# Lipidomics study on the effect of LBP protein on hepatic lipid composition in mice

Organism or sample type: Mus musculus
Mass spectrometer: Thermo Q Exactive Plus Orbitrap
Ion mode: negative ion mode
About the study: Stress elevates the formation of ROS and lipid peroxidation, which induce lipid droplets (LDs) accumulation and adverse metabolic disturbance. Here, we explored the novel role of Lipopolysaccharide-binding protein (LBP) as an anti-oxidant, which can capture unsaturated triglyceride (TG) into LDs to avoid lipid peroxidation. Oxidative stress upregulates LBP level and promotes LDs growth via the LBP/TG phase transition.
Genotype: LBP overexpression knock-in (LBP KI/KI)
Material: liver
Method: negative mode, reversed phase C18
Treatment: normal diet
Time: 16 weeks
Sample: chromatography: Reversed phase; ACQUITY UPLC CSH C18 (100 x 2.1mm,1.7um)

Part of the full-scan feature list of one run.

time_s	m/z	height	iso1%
878	770.7956	5.0e4	-
879	391.8942	3.8e4	-
880	587.2365	4.0e4	-
882	238.9299	2.1e5	-
883	374.9041	2.6e5	-
883	764.5387	2.2e5	55
883	682.6319	1.3e5	36
883	527.8679	4.1e4	-
883	468.8322	4.0e4	-
883	446.8293	3.9e4	-
884	214.9923	4.0e4	-
886	526.8504	5.7e4	-
886	537.0942	4.6e4	-
887	662.8309	5.7e4	-
887	589.8976	5.4e4	-
887	392.8356	5.3e4	-
887	374.8308	4.2e4	-
887	249.1477	4.1e4	-
887	716.8361	3.9e4	-
889	301.5416	1.2e5	-
889	792.8557	6.4e4	-
890	306.9170	3.4e5	-
890	762.6189	2.9e5	51
890	707.6091	2.6e5	-
890	730.5505	1.5e5	-
890	728.5518	9.8e4	-
890	386.8567	8.6e4	-
890	466.8390	7.4e4	-
890	502.8465	5.9e4	-
890	272.8335	5.8e4	-
890	289.1273	5.1e4	-
890	330.8651	5.1e4	-
890	299.1844	4.7e4	-
890	494.8337	4.4e4	-
891	578.8660	2.3e5	-
891	376.9009	1.0e5	-
891	398.8520	9.5e4	-
891	708.8244	7.9e4	-
891	410.8618	6.4e4	-
891	740.8425	5.6e4	-
891	400.8451	5.2e4	-
891	366.8721	4.9e4	-
891	214.0128	4.8e4	-
891	634.8871	4.2e4	-
891	475.8837	4.2e4	-
891	264.9327	4.2e4	-
891	614.8307	4.0e4	-
891	436.8917	3.9e4	-
893	442.8913	2.8e5	15
893	503.8785	1.2e5	-
893	714.8398	8.6e4	-
893	537.8970	7.8e4	-
893	432.8624	7.2e4	-
893	704.8111	6.7e4	-
893	534.8261	5.8e4	-
893	394.8504	5.4e4	-
893	228.9010	5.3e4	-
894	511.8494	5.7e4	-
894	605.8844	5.0e4	-
894	702.8073	4.8e4	-
894	358.8588	4.2e4	-
894	253.1427	3.9e4	-
895	296.8882	8.2e4	-
895	568.8369	7.7e4	-
895	460.8221	5.4e4	-
895	515.8930	4.0e4	-
898	638.8219	4.3e4	-
898	798.8041	3.8e4	-
901	1092.2982	4.4e4	-
901	392.8534	4.3e4	-
901	540.8178	4.3e4	-
902	1446.9445	9.5e4	-
902	298.8853	6.5e4	47
902	434.8594	4.8e4	-
902	458.8632	4.7e4	-
902	1467.9198	4.1e4	90
905	698.6189	1.9e5	60
905	452.8457	1.0e5	-
905	500.8496	8.1e4	37
905	388.8234	4.9e4	-
906	686.6189	1.9e5	-
906	325.8599	6.5e4	-
906	204.9550	4.2e4	-
906	374.8309	3.9e4	-
908	1495.9561	2.4e5	98
908	1517.9369	8.7e4	93
908	215.0236	5.5e4	-
909	229.0699	3.9e4	-
910	594.8410	5.6e4	-
910	207.8680	4.3e4	-
910	740.6732	3.9e4	-
910	595.8550	3.8e4	-
912	380.7116	1.9e5	-
912	822.5792	7.5e4	-
912	636.8237	5.2e4	-
912	391.8937	4.8e4	-
913	827.3861	6.7e4	-
913	469.1071	6.2e4	-
913	639.8527	5.1e4	-
915	456.8103	4.3e4	-
915	336.8918	3.8e4	-
916	746.4833	4.8e4	-
917	1417.9056	6.9e4	89
917	1498.9715	6.0e4	-
919	1395.9256	1.4e5	81
919	1493.9397	8.2e4	-
919	214.9920	6.2e4	-
920	1511.9096	2.0e5	69
920	262.8780	1.6e5	-
920	231.8692	4.2e4	-
921	257.1012	5.8e4	-
921	293.2103	4.9e4	-
921	341.1943	3.9e4	-
923	214.9922	6.9e4	-
923	1637.8467	4.4e4	-
924	264.7647	3.5e5	-
924	254.7728	2.8e5	-
924	588.6876	2.7e5	-
924	1605.9129	2.5e5	82
924	362.8729	1.8e5	-
924	723.9772	1.6e5	-
924	266.7624	1.5e5	-
924	232.9296	1.4e5	-
924	298.8526	1.4e5	-
924	491.3563	1.3e5	-
924	358.6981	1.2e5	-
924	362.2395	1.1e5	-
924	344.7110	1.0e5	-
924	361.9888	1.0e5	44
924	257.8173	8.3e4	-
924	390.9042	8.2e4	-
924	1554.9079	7.6e4	-
924	1599.8872	7.0e4	-
924	229.9353	6.9e4	-
924	1548.8828	6.4e4	51
924	919.7052	6.0e4	-
924	234.8703	5.7e4	-
924	205.0236	5.6e4	-
924	313.8364	5.1e4	-
924	1487.9181	4.4e4	-
924	496.7515	4.4e4	-
924	1553.9010	4.3e4	-
924	284.1929	4.3e4	-
924	1614.8618	4.2e4	-
924	376.8886	4.0e4	-
924	311.1843	3.9e4	-
924	253.1427	3.9e4	-
924	237.8691	3.9e4	-
926	1527.8939	1.5e5	77
926	1673.8987	9.8e4	85
926	202.9378	9.4e4	-
926	211.0958	8.0e4	-
926	469.0182	7.8e4	-
926	1595.8830	6.7e4	66
926	214.9495	6.0e4	-
926	240.8689	5.8e4	-
926	227.1633	5.4e4	-
926	300.2604	5.0e4	-
926	303.1428	4.8e4	-
926	225.0748	4.8e4	-
926	331.1742	4.7e4	-
926	221.1530	4.3e4	-
927	527.3557	5.9e4	-
927	1741.8861	5.2e4	-
927	296.2293	4.2e4	-
927	323.1843	3.9e4	-
928	301.5408	1.9e5	-
928	200.9383	4.2e4	-
930	262.8047	6.0e4	-
931	1495.9524	2.2e5	101
931	1563.9422	9.5e4	65
931	604.8684	6.4e4	-
931	217.1060	5.6e4	-
931	217.9963	4.4e4	-
933	804.5701	1.5e5	40
933	386.8566	6.2e4	-
933	672.8550	4.8e4	-
933	475.8832	3.9e4	-
934	1436.9587	6.8e4	-
934	866.6052	5.1e4	-
934	634.8210	4.8e4	-
934	537.8970	4.6e4	-
934	498.9123	4.5e4	-
934	708.8251	4.4e4	-
934	372.8992	4.2e4	-
934	827.3861	4.1e4	-
934	265.9490	4.0e4	-
935	656.8816	1.2e5	-
935	580.8630	6.7e4	-
935	650.8641	6.4e4	-
935	534.8259	5.0e4	-
935	640.8370	4.7e4	-
935	440.8864	4.5e4	-
935	392.8356	4.0e4	-
935	636.8241	4.0e4	-
935	488.8897	4.0e4	-
935	594.8396	3.9e4	-
935	454.8438	3.9e4	-
937	380.7115	1.6e5	-
937	582.8773	1.2e5	-
937	453.9231	6.9e4	-
937	215.0666	6.0e4	-
937	568.8368	5.8e4	-
937	714.8402	5.0e4	-
937	214.9887	4.2e4	-
937	508.8723	4.1e4	-
937	570.8342	3.9e4	-
938	598.8502	1.3e5	-
938	556.8767	5.5e4	-
938	592.8336	4.9e4	-
938	458.8638	4.1e4	-
938	782.8267	3.9e4	-
939	510.8781	2.0e5	-
939	530.8623	1.5e5	-
939	279.8547	7.5e4	-
939	624.8645	5.8e4	-
939	718.8519	4.7e4	-
939	511.8495	4.6e4	-
941	1397.9398	1.4e5	80
941	1513.9246	7.5e4	108
941	1419.9223	7.3e4	-
941	1582.9189	4.3e4	-
941	526.8509	4.2e4	-
942	1445.9379	2.5e5	71
942	231.0028	4.6e4	-
942	223.0264	4.5e4	-
942	253.1062	4.3e4	-
945	1539.9410	3.4e5	86
945	264.7648	3.0e5	-
945	1607.9291	1.2e5	121
945	763.5714	1.2e5	59
945	266.7624	1.0e5	-
945	294.1773	8.1e4	-
945	1549.8952	6.0e4	77
945	344.7109	5.8e4	-
945	1675.9105	5.4e4	-
945	255.1946	5.4e4	-
945	272.7956	5.2e4	-
945	1557.9239	4.9e4	-
945	375.7111	4.7e4	-
945	1597.8945	4.7e4	-
945	238.8682	4.7e4	-
945	203.0906	4.1e4	-
945	1601.8965	4.1e4	-
946	379.2660	2.6e5	-
946	586.6855	1.3e5	-
946	358.6978	1.0e5	-
946	587.6865	1.0e5	-
946	845.4787	9.3e4	53
946	1530.9121	8.4e4	84
946	270.7989	5.2e4	-
946	492.3588	5.1e4	-
946	209.1165	4.3e4	-
946	285.1324	4.0e4	-
946	313.8362	4.0e4	-
946	405.2651	3.8e4	-
948	1497.9680	1.8e5	109
948	887.5252	1.2e5	72
948	850.6108	7.1e4	-
948	768.7029	5.4e4	-
948	378.2733	4.1e4	-
949	301.5457	1.3e5	-
949	215.0649	6.3e4	-
949	1565.9553	6.2e4	-
949	272.8335	5.5e4	-
949	700.4779	4.7e4	-
949	795.5905	3.9e4	-
950	297.1687	4.9e4	-
952	374.9040	2.3e5	-
952	512.8752	8.3e4	-
952	469.9099	6.8e4	-
952	1437.9697	4.1e4	-
952	370.8839	4.1e4	-
953	570.8342	4.8e4	-
953	662.8277	4.2e4	-
955	578.8658	1.5e5	-
955	536.8806	9.6e4	-
955	714.8396	8.4e4	-
955	588.8214	7.2e4	-
955	827.3865	4.7e4	-
955	391.8935	4.0e4	-
956	588.8945	2.7e5	-
956	520.8337	6.7e4	-
956	393.8912	4.2e4	-
956	639.8528	4.2e4	-
956	331.1741	3.9e4	-
957	510.8781	2.2e5	-
957	724.8683	6.6e4	-
957	640.8366	4.6e4	-
957	390.8899	4.6e4	-
957	256.8611	4.3e4	-
957	521.9096	4.0e4	-
957	314.9303	3.9e4	-
957	782.8267	3.9e4	-
957	472.8304	3.9e4	-
959	488.8900	4.7e4	-
959	656.8088	4.5e4	-
960	299.2206	5.0e4	-
961	1225.5044	1.2e5	66
961	1399.9551	1.2e5	79
961	1421.9378	5.9e4	87
963	1425.9717	3.5e5	88
963	1541.9544	1.0e5	102
963	1609.9454	5.7e4	-
963	579.2383	5.1e4	-
963	275.1118	4.0e4	-
964	1478.0014	3.1e5	80
964	249.9621	4.2e4	-
965	1499.9838	9.9e4	90
965	470.8693	4.0e4	-
967	214.9923	5.5e4	-
967	734.8247	3.9e4	-
968	442.8911	2.6e5	-
968	568.8363	7.6e4	-
968	636.8241	5.5e4	-
970	323.9069	5.4e4	-
971	646.8527	9.2e4	-
971	566.8337	4.5e4	-
971	575.8601	4.2e4	-
972	207.1008	4.5e4	-
972	223.0265	4.2e4	-
974	571.8657	6.2e4	-
974	215.0672	4.8e4	-
975	537.8970	5.5e4	-
975	556.8766	4.8e4	-
975	326.8632	4.3e4	-
976	650.8644	6.6e4	-
976	330.8651	6.0e4	-
976	265.9488	4.4e4	-
976	576.8598	3.9e4	-
978	1427.9863	2.4e5	73
978	1401.9705	1.8e5	91
978	1423.9532	6.8e4	109
978	572.1745	5.3e4	-
978	411.8783	5.0e4	-
978	456.8102	4.2e4	-
979	795.5905	6.4e4	47
979	1455.0023	5.9e4	-
979	527.8675	4.0e4	-
979	662.8283	4.0e4	-
980	805.6193	1.9e5	71
980	453.9228	5.5e4	-
980	511.8493	5.1e4	-
980	700.4770	4.3e4	-
980	327.2519	4.1e4	-
982	323.1842	4.2e4	-
982	459.8812	4.1e4	-
983	232.9129	4.7e4	-
985	240.9268	8.3e4	-
985	470.8691	4.4e4	-
987	207.8680	9.3e4	-
987	208.9427	7.9e4	-
987	214.9506	6.1e4	-
989	214.9923	6.9e4	-
989	443.8281	4.2e4	-
990	285.9065	8.1e4	-
990	336.9393	4.7e4	-
990	404.9264	4.2e4	-
990	225.0748	4.2e4	-
990	253.1061	4.1e4	-
990	406.8777	4.0e4	-
991	1403.9856	1.6e5	84
991	380.2689	7.4e4	-
991	523.0858	4.6e4	-
991	394.8503	4.5e4	-
993	215.0640	6.0e4	-
993	835.6117	4.6e4	-
993	292.0426	4.2e4	-
993	295.1893	4.0e4	-
993	200.9383	3.9e4	-
993	257.9371	3.8e4	-
994	1426.9687	5.9e4	-
994	271.1533	4.3e4	-
994	245.1012	4.0e4	-
994	283.2259	3.9e4	-
995	526.8509	5.3e4	-
997	384.8595	1.5e5	-
997	401.1201	1.1e5	-
997	444.8880	8.9e4	-
997	466.8391	6.2e4	-
997	392.8930	4.6e4	-
998	401.9228	7.0e4	-
998	420.8382	4.1e4	-
998	527.8683	3.9e4	-
1000	500.8491	9.5e4	-
1000	458.8637	4.4e4	-
1000	640.8369	4.1e4	-
1000	214.9870	4.0e4	-
1000	391.8935	4.0e4	-
1000	359.8729	4.0e4	-
1001	306.9170	3.3e5	-
1001	429.8569	6.3e4	-
1001	324.8482	3.9e4	-
1002	385.9365	6.5e4	-
1002	228.1586	5.6e4	-
1002	298.8526	4.5e4	-
1002	413.8864	4.4e4	-
1002	381.9561	4.0e4	-
1004	262.1359	4.2e4	-
1005	214.9519	5.9e4	-
